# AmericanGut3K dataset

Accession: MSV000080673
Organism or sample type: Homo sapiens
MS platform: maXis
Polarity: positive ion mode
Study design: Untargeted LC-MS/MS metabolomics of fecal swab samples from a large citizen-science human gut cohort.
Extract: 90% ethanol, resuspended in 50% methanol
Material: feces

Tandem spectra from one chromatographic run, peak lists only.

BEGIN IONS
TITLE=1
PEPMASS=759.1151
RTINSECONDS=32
121.0637 274
122.0685 32
138.0910 465
139.0925 40
540.0082 61
622.0281 999
623.0297 148
END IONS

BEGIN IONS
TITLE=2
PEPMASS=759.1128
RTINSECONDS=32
121.0656 235
122.0688 35
138.0914 404
540.0060 62
622.0303 999
623.0327 149
END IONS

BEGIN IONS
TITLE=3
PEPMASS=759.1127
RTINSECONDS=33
121.0650 269
138.0910 327
139.0950 48
540.0082 59
558.0159 36
622.0286 999
623.0282 141
END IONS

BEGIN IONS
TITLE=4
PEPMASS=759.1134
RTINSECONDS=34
121.0648 202
138.0913 317
393.9724 41
540.0059 49
622.0279 999
623.0305 125
END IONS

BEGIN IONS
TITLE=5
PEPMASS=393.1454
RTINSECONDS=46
141.0753 75
149.0235 78
157.0169 173
166.1025 73
175.0313 411
193.0384 230
194.9133 73
196.0060 73
215.0552 65
244.1125 63
249.9960 53
257.0751 65
258.0793 45
259.0657 73
274.0974 55
275.0810 999
276.0843 93
277.0796 53
289.1035 55
291.0759 73
293.0907 258
298.0950 58
303.1834 68
329.0461 48
329.1691 65
335.2541 65
347.1472 78
375.1544 60
END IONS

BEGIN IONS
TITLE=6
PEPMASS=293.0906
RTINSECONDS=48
121.0993 107
144.1016 999
145.0356 61
146.0147 49
164.1015 110
171.1339 104
172.9890 55
191.0009 67
193.0015 89
193.0460 120
193.1125 129
196.0258 77
212.8679 49
213.0315 70
215.1348 110
221.8946 98
231.1450 49
245.0243 80
246.0779 74
259.0154 70
265.0575 58
270.9894 70
273.0218 64
275.0768 77
276.1508 420
277.0669 129
277.1186 89
278.7429 49
END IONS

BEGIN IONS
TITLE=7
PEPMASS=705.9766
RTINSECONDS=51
80.9519 45
87.0577 55
187.8241 44
232.9235 40
234.9587 54
237.1694 40
252.9256 45
274.9840 45
352.9693 40
389.0081 49
393.9678 49
398.1049 42
403.9320 52
412.0497 38
434.1155 44
463.0183 57
499.9902 42
529.0743 45
565.0701 44
588.0604 50
593.4376 40
602.0186 218
622.0360 74
638.9911 40
639.0504 55
644.0118 999
645.0226 50
705.9760 467
END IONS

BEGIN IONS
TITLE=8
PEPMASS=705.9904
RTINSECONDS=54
84.9104 68
160.0268 89
174.0343 92
193.0512 123
243.9495 130
274.0000 86
322.0188 92
368.9786 147
396.0082 103
418.9767 116
419.9878 123
453.5466 96
475.9082 72
494.0084 72
509.1570 82
543.0527 75
602.0231 161
603.0256 198
622.0182 110
627.9518 75
633.9233 72
644.0096 999
644.9994 205
668.0352 103
669.2863 92
683.9810 72
685.9840 171
705.9867 845
END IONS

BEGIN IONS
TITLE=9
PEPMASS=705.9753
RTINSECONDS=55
85.0770 101
171.0639 76
228.9515 82
248.9828 91
260.8516 66
275.0796 72
283.0584 76
283.9544 66
316.9274 69
331.9451 91
347.1641 66
351.0967 79
388.9198 107
393.9666 148
414.9566 98
429.8339 82
497.9843 117
539.9991 85
544.9608 91
590.9175 82
602.0251 366
622.0353 72
644.0065 999
645.0092 180
679.0001 110
685.0735 69
685.9751 79
705.9776 526
END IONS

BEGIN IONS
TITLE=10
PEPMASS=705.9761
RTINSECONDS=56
84.9114 69
89.1058 58
288.9362 61
309.0568 83
309.9493 108
311.9516 58
321.2395 77
408.0854 77
430.8038 88
451.9739 69
455.9808 229
458.7826 88
479.9732 77
504.7999 66
538.0032 80
563.0325 80
577.4643 72
582.0368 91
588.9720 61
602.0252 72
603.0208 102
609.0046 72
622.0317 135
623.0361 63
644.0112 999
645.0087 345
646.0004 69
705.9818 814
END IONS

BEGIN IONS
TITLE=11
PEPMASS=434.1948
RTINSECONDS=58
79.0573 84
84.0795 61
121.0777 66
129.1040 76
137.0572 81
159.0651 142
169.0872 51
201.0688 132
237.0585 63
237.1933 86
239.0876 58
256.1887 56
260.1470 79
269.9242 53
284.0137 56
298.2083 46
324.1511 81
331.2159 58
347.1512 46
356.1951 58
392.1790 86
397.1243 96
407.1773 43
408.2634 76
417.0535 43
434.1891 999
END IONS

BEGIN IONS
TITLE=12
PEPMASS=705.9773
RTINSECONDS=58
83.0193 156
89.1047 70
101.0098 70
210.0410 70
267.9369 98
270.0090 116
280.0521 90
386.1978 72
406.9304 84
453.9852 70
475.9918 67
490.0692 81
516.8702 84
557.0587 67
563.9404 96
582.0277 116
602.0222 391
603.0182 104
607.0322 72
622.0306 194
643.9138 96
644.0101 999
645.0148 185
646.0096 67
657.3818 67
687.9788 78
689.9880 75
705.9855 666
END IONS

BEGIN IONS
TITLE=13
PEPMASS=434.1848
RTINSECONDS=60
90.8941 103
97.0718 83
148.0793 97
169.0976 186
176.8715 80
178.1663 67
201.0698 60
203.0707 100
237.1294 110
246.1337 87
248.0892 113
249.1098 127
257.1955 110
261.0317 93
307.0871 150
322.9202 67
329.3239 67
337.0151 103
374.0181 63
386.2514 77
388.0423 130
390.8889 107
392.0051 70
393.1808 73
395.2050 70
415.2072 67
417.0973 80
434.1909 999
END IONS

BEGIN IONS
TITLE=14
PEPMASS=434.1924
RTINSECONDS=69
86.0961 67
127.0828 74
129.1393 108
136.9273 49
169.0932 98
175.1328 53
177.0072 65
197.1275 67
204.0831 49
225.9377 47
228.1181 57
228.9945 49
265.1681 51
273.1530 55
274.1380 55
293.2049 61
307.1159 63
307.9760 61
326.2190 65
342.2092 45
344.9814 55
358.8514 55
370.1989 45
374.1742 45
386.9911 63
391.2310 59
393.8408 53
434.1893 999
END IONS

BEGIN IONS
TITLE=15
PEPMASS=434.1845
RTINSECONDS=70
123.1174 93
151.0831 56
169.1026 107
170.1328 79
173.0669 101
193.0456 73
195.1376 65
201.0635 166
202.0725 93
231.9927 73
237.1723 59
240.0998 79
241.1732 65
285.0847 93
289.1626 53
298.8882 62
317.1100 87
336.8922 73
345.0426 53
353.3120 65
368.2273 112
368.8780 87
371.8427 59
377.1463 95
389.1790 73
394.1816 81
405.9513 67
434.1876 999
END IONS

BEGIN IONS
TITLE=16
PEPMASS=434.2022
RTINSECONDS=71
127.0813 436
137.1313 563
146.0232 545
149.0268 399
153.1040 490
156.1202 490
169.0977 999
184.1111 581
222.1659 509
234.9131 436
250.9316 581
252.8991 490
257.1384 526
257.2065 727
259.9440 599
291.1867 545
297.1670 436
298.9654 381
306.1325 381
308.9533 490
326.8573 436
353.0542 436
370.1431 454
376.1654 781
391.0220 727
392.1765 490
393.1053 381
393.3119 436
END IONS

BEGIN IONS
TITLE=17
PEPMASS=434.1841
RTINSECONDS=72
126.1021 227
126.9414 326
128.0518 287
155.1417 237
162.1626 227
169.0986 435
201.0669 999
202.0720 287
217.0549 277
259.0607 317
264.0650 277
268.0835 267
271.1661 267
298.2393 257
306.1202 237
320.9178 208
323.1547 257
332.2145 208
334.1556 227
337.2021 317
353.0022 227
369.1479 326
393.8604 227
394.1719 237
404.0290 435
411.8502 257
416.1808 366
418.1572 287
END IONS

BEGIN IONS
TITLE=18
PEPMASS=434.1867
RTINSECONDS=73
115.1223 51
139.1121 59
159.0572 105
169.0946 145
169.1337 68
183.1508 59
185.0737 54
195.9269 68
201.0680 77
203.0841 68
212.0924 59
235.0515 68
249.0691 59
250.9326 68
256.9086 56
256.9556 70
266.1003 68
275.1520 72
323.1251 61
323.1578 80
324.1718 72
354.8708 101
357.2314 68
389.1238 54
391.0858 65
409.2135 89
426.8352 61
434.1869 999
END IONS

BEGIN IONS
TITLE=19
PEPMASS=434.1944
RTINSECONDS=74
126.1157 72
139.0879 54
141.0468 60
169.0986 157
177.0801 69
177.1541 85
179.9896 54
201.0726 136
240.1517 78
279.8488 103
304.1160 60
305.1480 87
308.2018 112
323.1586 118
325.0150 91
337.0055 133
347.0824 69
352.7950 75
367.8007 91
392.1819 109
412.9222 87
415.2192 66
416.1727 106
417.1680 103
431.3573 63
434.1902 999
END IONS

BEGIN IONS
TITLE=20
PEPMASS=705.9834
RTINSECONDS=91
84.0793 82
86.0974 76
189.9955 85
244.9341 85
334.9991 174
393.9661 108
420.9879 105
440.8873 82
477.9846 79
485.0326 82
550.9745 79
552.8834 85
582.0062 85
601.9784 82
602.0252 371
605.7384 82
616.7782 76
619.0766 92
619.9573 92
622.0276 122
623.0300 128
642.7758 99
644.0129 999
644.7767 76
645.0237 138
656.9193 82
666.0018 92
705.9904 808
END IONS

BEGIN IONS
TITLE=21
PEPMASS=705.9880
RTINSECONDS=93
200.9855 52
216.9766 63
247.9244 52
302.9954 65
351.2015 61
352.9515 63
353.9601 63
364.0066 65
388.8662 50
416.8857 54
470.6758 48
488.9259 50
535.9730 52
542.0043 61
554.3721 50
563.0212 48
582.0137 69
584.4049 65
588.6892 48
602.0188 214
609.8464 54
622.0204 54
639.9591 52
643.9521 82
644.0092 999
645.0091 182
657.9834 63
705.9857 495
END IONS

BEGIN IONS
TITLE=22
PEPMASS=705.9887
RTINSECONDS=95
162.9775 112
244.9211 62
245.9371 47
269.9370 52
274.1761 67
284.3331 65
288.9627 82
330.9341 72
331.9550 77
369.9820 47
376.7758 52
490.0396 62
516.8425 57
518.0017 157
549.0699 50
559.1570 50
562.0197 107
563.0428 65
602.0285 117
602.0632 135
612.1894 65
622.0438 55
643.9342 47
644.0137 999
645.0022 120
666.9861 62
685.9774 95
705.9863 324
END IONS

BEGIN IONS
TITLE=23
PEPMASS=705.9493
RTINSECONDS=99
157.0472 42
168.0042 53
178.1683 61
227.9613 55
349.8516 59
370.9090 66
371.9726 61
376.9725 40
382.9993 66
384.0612 49
393.9856 72
409.1729 49
413.9807 38
432.1987 42
435.9716 55
532.5887 76
558.0020 44
567.0396 57
582.0103 114
602.0215 70
633.7759 53
635.4403 44
643.9130 61
644.0063 999
645.0150 205
659.9677 76
670.9485 40
703.2955 51
END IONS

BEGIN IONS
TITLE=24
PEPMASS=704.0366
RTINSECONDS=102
165.9616 72
290.9569 60
301.9894 84
435.9706 53
436.9901 48
456.0905 63
459.1646 65
479.8690 70
485.0567 67
522.5531 87
532.9639 48
552.0154 58
554.0901 58
558.3287 82
559.9371 79
582.0162 70
590.0717 51
600.9438 53
602.0148 217
603.0158 48
622.0246 104
627.9680 53
644.0098 999
645.0060 104
669.2979 79
677.1152 48
677.9929 70
685.9730 89
END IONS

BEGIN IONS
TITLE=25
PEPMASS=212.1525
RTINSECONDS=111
84.9595 37
89.0585 321
133.0858 167
143.9971 46
151.0947 41
193.1418 76
195.1228 999
196.1232 55
END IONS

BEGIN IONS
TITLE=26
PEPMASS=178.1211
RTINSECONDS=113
86.9758 26
91.0543 19
106.9884 26
117.0530 41
119.0502 167
120.0518 30
134.0581 27
147.0628 24
150.0170 28
154.9971 49
159.9466 27
178.1233 999
END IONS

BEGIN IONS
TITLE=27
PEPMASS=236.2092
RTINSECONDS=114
91.0483 245
98.0968 306
99.9767 377
134.0374 255
147.1179 999
150.1290 785
151.1150 235
151.1415 336
163.0249 265
173.0387 408
176.9682 245
177.0536 204
191.0241 235
193.0452 286
194.0573 194
201.1629 540
220.1479 214
230.9500 316
END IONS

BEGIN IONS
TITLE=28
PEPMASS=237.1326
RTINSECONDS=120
81.0688 397
87.0438 465
95.0863 451
107.0850 465
120.0813 301
131.0866 383
133.0839 397
133.1037 753
138.1288 492
142.0457 301
147.1172 999
150.1241 287
166.0860 328
167.0899 328
168.0223 301
168.9751 301
177.0573 356
184.0578 520
191.1221 301
192.0693 328
192.1037 780
195.9153 328
201.1600 342
212.9698 410
216.1184 424
END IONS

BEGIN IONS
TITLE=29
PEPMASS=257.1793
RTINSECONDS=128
89.0588 303
133.0848 301
151.0984 46
177.1122 83
239.1493 999
240.1536 107
241.1524 39
END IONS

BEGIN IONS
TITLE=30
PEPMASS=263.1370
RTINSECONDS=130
261.1306 999
263.1369 395
END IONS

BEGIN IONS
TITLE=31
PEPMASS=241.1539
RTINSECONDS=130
79.0180 43
89.0593 999
90.0615 627
131.0669 83
133.0855 374
134.0889 673
135.0749 35
136.0853 52
152.1098 99
169.0957 47
177.1100 45
178.1200 289
186.0074 37
195.1247 180
205.1491 66
223.0485 66
223.1141 52
224.0908 58
230.9947 39
231.1080 58
237.0034 37
239.1477 421
241.1518 122
END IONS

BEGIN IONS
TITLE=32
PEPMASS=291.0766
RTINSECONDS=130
86.0974 42
99.0797 49
101.1077 49
151.0242 49
151.0960 57
171.9615 32
177.0451 108
181.0609 40
189.1200 40
208.0568 49
221.0736 49
222.0155 66
239.0805 102
243.1147 53
245.0422 50
252.1470 36
253.0882 36
255.2360 49
265.1018 107
266.9047 53
268.8011 44
273.0829 45
274.1446 57
281.0318 47
285.8756 53
289.0087 47
289.0894 999
291.0794 507
END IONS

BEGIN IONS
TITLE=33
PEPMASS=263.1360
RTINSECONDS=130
86.0967 38
261.1322 999
263.1350 303
END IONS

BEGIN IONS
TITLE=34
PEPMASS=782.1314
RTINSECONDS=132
86.0949 69
144.0804 999
145.0885 168
161.1083 715
162.1042 225
244.9697 59
289.9447 91
330.2580 86
382.2078 59
393.1130 76
393.9793 69
413.9743 57
418.1860 69
487.2020 96
501.0160 59
561.9713 54
564.0587 81
579.0443 76
581.0231 64
590.4905 69
596.8868 57
609.9560 76
622.0253 229
623.0380 67
638.3286 91
647.6949 104
674.5170 64
687.1795 74
END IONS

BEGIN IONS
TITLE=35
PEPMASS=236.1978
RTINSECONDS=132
79.0224 532
87.0456 515
95.0488 612
103.0364 467
107.0715 661
112.0745 370
133.1030 548
145.0989 596
147.1147 999
151.0417 451
151.1329 548
152.0393 403
159.1197 387
176.1454 370
177.0535 532
190.0954 354
192.9603 370
194.9517 451
201.1590 483
204.0366 451
207.0589 725
208.1627 419
223.0478 419
END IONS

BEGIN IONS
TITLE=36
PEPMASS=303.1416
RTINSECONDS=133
83.0501 106
83.0855 80
116.0711 100
138.0562 77
144.0790 77
173.0133 89
182.0170 68
187.0717 71
200.1274 56
201.0457 92
213.0094 92
214.1669 95
215.0600 68
241.0735 89
248.0338 56
254.0819 71
259.1676 163
263.0822 53
277.0916 50
277.1326 77
278.9854 80
279.0420 80
283.0727 53
285.1383 74
303.1421 999
END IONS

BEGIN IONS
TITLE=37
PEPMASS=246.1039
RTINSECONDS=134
100.0339 106
113.9767 151
117.0780 161
124.0878 151
129.0750 146
131.0505 96
132.9875 167
144.0850 106
152.9870 232
154.0660 202
155.0706 96
156.0815 999
160.0810 187
167.8834 197
170.0168 172
174.0912 399
181.1212 161
183.0881 131
184.0763 96
197.0191 151
201.0972 126
202.0852 121
211.0519 111
227.0548 151
228.0576 167
230.0829 283
241.9536 172
246.1059 666
END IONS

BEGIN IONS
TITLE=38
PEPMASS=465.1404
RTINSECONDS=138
85.0652 66
99.0427 55
128.0732 53
151.0342 68
156.1279 64
193.0435 70
196.0862 53
197.0538 64
204.1066 66
258.0709 53
264.1208 53
274.1320 55
281.0966 60
283.1653 57
285.7921 62
288.1207 57
305.0442 70
308.0897 102
313.0884 53
368.8275 57
377.0218 62
406.1588 70
410.8289 60
412.2471 55
462.2518 91
463.1113 64
463.1571 55
465.1358 999
END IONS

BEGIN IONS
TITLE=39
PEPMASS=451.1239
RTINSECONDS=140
89.0598 140
152.0772 70
163.1005 137
205.0838 127
214.1433 97
219.0606 67
245.0692 67
248.0499 103
251.9334 67
261.1457 107
262.1225 103
278.1909 130
283.2681 77
296.9122 70
298.1025 83
303.0429 73
310.1801 73
312.1824 77
352.2447 103
355.2070 77
356.8897 100
372.1190 73
405.2248 67
410.4916 80
419.1517 130
434.1617 103
449.1573 146
451.1215 999
END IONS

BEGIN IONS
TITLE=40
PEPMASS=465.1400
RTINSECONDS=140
98.9726 80
131.0078 54
141.9776 57
160.0723 52
170.9589 54
214.0672 72
220.1395 75
221.1353 54
261.1031 70
286.1041 116
287.1424 70
288.1721 57
299.1123 88
300.0587 67
306.1660 57
315.0724 72
330.1772 67
385.1063 109
404.0619 88
416.1681 65
424.0812 67
428.0526 80
444.9672 88
449.1727 75
451.1802 54
462.2701 65
463.1412 60
465.1347 999
END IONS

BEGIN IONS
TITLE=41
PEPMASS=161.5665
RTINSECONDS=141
89.0635 84
91.0218 104
113.0351 209
113.9653 84
117.0285 184
126.0437 999
135.0504 115
137.0152 73
139.0513 891
142.9998 146
143.9975 160
145.0179 157
146.0578 90
148.0562 825
150.1759 66
END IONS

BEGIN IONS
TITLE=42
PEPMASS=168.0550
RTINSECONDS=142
84.9598 139
85.9614 87
89.0536 79
102.9726 44
117.0399 122
125.0603 63
126.0458 95
135.0538 177
138.9872 52
139.0472 128
142.9620 49
143.9958 60
147.8693 57
148.0593 98
148.1318 90
151.0957 87
155.0424 199
162.0059 49
163.0276 57
168.0553 999
END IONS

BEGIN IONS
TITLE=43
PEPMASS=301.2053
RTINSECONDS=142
89.0591 231
133.0857 252
177.1121 138
283.1752 999
284.1792 130
END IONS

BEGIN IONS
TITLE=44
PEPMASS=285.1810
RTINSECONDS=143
89.0593 999
90.0618 128
107.0688 32
133.0847 444
134.0886 145
135.0991 35
177.1129 174
178.1153 187
187.1063 32
195.1200 44
214.1033 31
215.0926 35
239.1540 78
240.1448 42
267.2049 34
283.1772 320
END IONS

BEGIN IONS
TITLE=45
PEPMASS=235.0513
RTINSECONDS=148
84.9573 727
87.0414 582
90.0544 454
102.0282 472
105.0672 509
111.0439 400
117.0533 454
120.9750 527
121.1019 999
133.1038 690
138.9886 509
145.0626 618
150.1152 418
153.0150 400
155.9775 436
156.1358 545
158.1148 491
164.1457 527
168.1388 418
181.1210 472
189.0471 618
193.9951 600
200.0636 418
217.0391 400
218.1904 436
220.1873 509
221.0173 709
233.1522 636
END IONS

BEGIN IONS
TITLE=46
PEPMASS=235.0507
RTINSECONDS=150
103.0376 604
116.9937 520
124.0032 562
129.0601 895
130.0485 396
133.1022 437
138.1308 375
144.0176 646
147.1176 770
148.0755 916
150.1340 999
152.1381 354
153.0191 500
157.0078 666
158.1186 999
162.0541 520
171.0762 437
177.1346 562
191.1155 396
208.1926 541
216.1552 770
220.9309 396
225.0658 937
END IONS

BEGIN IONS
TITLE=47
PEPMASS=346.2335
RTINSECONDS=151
89.0591 295
133.0854 340
134.0896 34
177.1122 153
221.1384 45
239.1495 37
327.2016 999
328.2053 263
329.2067 51
344.2276 79
END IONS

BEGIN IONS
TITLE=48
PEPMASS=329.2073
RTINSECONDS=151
87.0434 32
89.0594 909
90.0619 73
107.0695 39
133.0854 989
134.0884 98
177.1118 422
178.1149 47
221.1389 66
239.1496 62
283.1749 99
327.2021 999
329.2067 46
END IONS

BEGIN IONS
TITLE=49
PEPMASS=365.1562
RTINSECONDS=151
251.0896 57
305.1566 103
319.1339 35
363.1147 40
363.1631 958
365.1568 999
END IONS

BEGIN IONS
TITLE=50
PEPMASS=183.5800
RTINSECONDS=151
81.0699 82
82.9814 37
97.9675 88
98.9752 39
100.9870 69
113.0355 52
113.9604 37
123.1132 40
124.0866 37
124.9902 89
126.0423 95
127.0041 39
137.0634 57
139.0520 264
141.9585 82
145.0170 188
148.0128 42
148.0581 301
151.0290 76
151.9590 34
159.9708 106
161.0655 999
162.0683 36
163.0283 127
163.0624 37
165.9089 54
181.0338 64
END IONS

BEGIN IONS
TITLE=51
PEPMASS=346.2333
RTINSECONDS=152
89.0590 316
133.0857 348
134.0893 37
177.1123 167
221.1381 40
239.1495 34
283.1750 36
327.2015 999
328.2048 262
329.2065 50
344.2286 73
END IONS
